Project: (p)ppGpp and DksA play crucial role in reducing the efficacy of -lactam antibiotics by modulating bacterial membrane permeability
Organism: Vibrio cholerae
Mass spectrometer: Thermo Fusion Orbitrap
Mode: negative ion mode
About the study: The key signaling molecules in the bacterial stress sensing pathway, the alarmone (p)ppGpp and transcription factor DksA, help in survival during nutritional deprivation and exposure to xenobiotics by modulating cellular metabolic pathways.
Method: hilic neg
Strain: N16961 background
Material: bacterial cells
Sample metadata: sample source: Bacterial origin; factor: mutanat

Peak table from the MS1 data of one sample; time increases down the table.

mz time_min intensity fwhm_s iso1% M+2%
155.0097 3.33 3.3e5 7 - -
329.1104 3.33 2.6e5 7 - -
128.0352 3.33 1.9e5 52 - -
229.1559 3.33 1.5e5 7 - -
88.0038 3.33 1.4e5 55 - -
105.0192 3.33 9.6e4 52 - -
330.2036 3.33 8.4e4 7 - -
187.0976 3.33 8.2e4 44 10 -
98.0246 3.33 6.8e4 80 - -
75.0086 3.36 1.9e5 62 - -
325.0791 3.36 1.4e5 7 - -
231.0446 3.36 1.0e5 7 - -
162.8422 3.36 9.0e4 11 - -
164.8394 3.36 7.5e4 12 - -
142.0508 3.36 6.4e4 78 - -
173.0819 3.36 6.1e4 60 - -
303.0504 3.39 4.2e6 28 11 33
268.0770 3.39 9.3e5 28 8 -
135.0311 3.39 9.8e4 30 - -
182.8345 3.39 7.8e4 20 - -
269.2124 3.39 7.8e4 67 15 -
184.8315 3.39 7.1e4 20 - -
222.0443 3.39 6.4e4 5 - -
286.1773 3.42 8.8e4 9 - -
274.0934 3.45 1.0e7 7 12 1
310.0700 3.45 1.6e6 7 11 34
549.1939 3.45 1.2e6 7 23 -
337.0890 3.45 3.4e5 9 11 -
542.1742 3.45 1.3e5 7 24 -
348.0259 3.45 7.8e4 7 - -
374.0186 3.45 6.4e4 9 - -
134.8945 3.48 3.6e5 82 - -
136.8916 3.48 1.1e5 71 - -
202.0722 3.48 7.6e4 9 - -
357.2145 3.54 9.7e4 9 17 -
376.9829 3.54 8.3e4 27 - -
208.0286 3.54 7.1e4 7 - -
267.0737 3.57 8.3e6 28 - -
330.0693 3.57 2.3e5 20 11 -
268.0710 3.57 1.1e5 28 10 8
571.1312 3.57 1.1e5 23 23 34
414.9388 3.60 6.6e4 25 - -
218.1035 3.66 2.8e6 9 10 1
254.0802 3.66 5.5e5 9 9 32
341.0061 3.66 1.8e5 23 11 37
281.0991 3.66 7.2e4 9 - -
452.9126 3.66 6.3e4 23 - -
160.0614 3.69 7.1e5 7 6 -
300.1818 3.75 1.6e5 14 15 -
336.1585 3.75 7.3e4 14 - -
231.1351 3.78 2.7e5 11 11 -
256.2364 3.78 1.3e5 121 - -
152.9957 3.81 1.2e5 7 - -
150.0420 3.87 4.3e5 23 5 -
332.6970 3.87 1.3e5 62 - -
258.7643 3.87 1.2e5 62 - -
116.9284 3.87 1.1e5 44 - -
256.7672 3.87 8.9e4 82 - -
186.0188 3.87 8.2e4 18 - -
253.2175 3.92 2.6e5 167 16 -
334.6942 3.95 1.1e5 60 - -
200.0564 3.98 1.9e5 11 8 -
330.6998 4.01 7.5e4 60 - -
260.7615 4.01 7.0e4 83 - -
255.2331 4.04 7.6e5 149 - -
227.2017 4.04 2.6e5 142 17 -
92.9278 4.04 1.4e5 59 - -
164.8394 4.04 6.8e4 35 - -
283.2644 4.07 3.6e5 121 - -
115.0763 4.07 8.0e4 117 7 -
162.8422 4.10 7.0e4 34 - -
143.1076 4.13 6.7e5 151 9 -
138.0195 4.13 4.3e5 160 7 -
121.0293 4.16 8.4e4 215 - -
281.2488 4.16 7.9e4 151 - -
284.2677 4.16 7.1e4 119 - -
211.0013 4.22 8.3e4 7 - -
116.9284 4.25 9.1e4 30 - -
137.0355 4.28 1.1e6 11 7 1
93.0456 4.28 1.3e5 11 - -
177.0404 4.31 7.5e5 32 7 -
87.0086 4.31 1.7e5 35 - -
327.0948 4.31 1.5e5 9 12 -
185.0220 4.37 1.6e5 9 - -
146.0457 4.46 6.0e5 9 5 -
283.0784 4.55 2.0e5 30 10 -
217.1194 4.55 7.0e4 20 10 -
164.0716 4.60 1.4e6 28 10 -
105.0192 4.63 1.4e5 30 4 -
227.1402 4.63 6.1e4 39 13 -
128.0352 4.66 2.4e6 11 5 1
349.1254 4.66 1.3e5 11 16 -
201.9679 4.66 1.0e5 11 - -
308.0989 4.69 7.0e4 9 12 -
220.0827 4.72 6.1e4 35 9 -
130.0872 4.81 2.6e6 34 6 -
391.9938 4.81 7.6e4 21 11 -
283.0686 4.84 4.6e5 9 10 -
179.0560 4.90 2.3e5 21 6 -
142.9751 4.93 1.8e5 90 - -
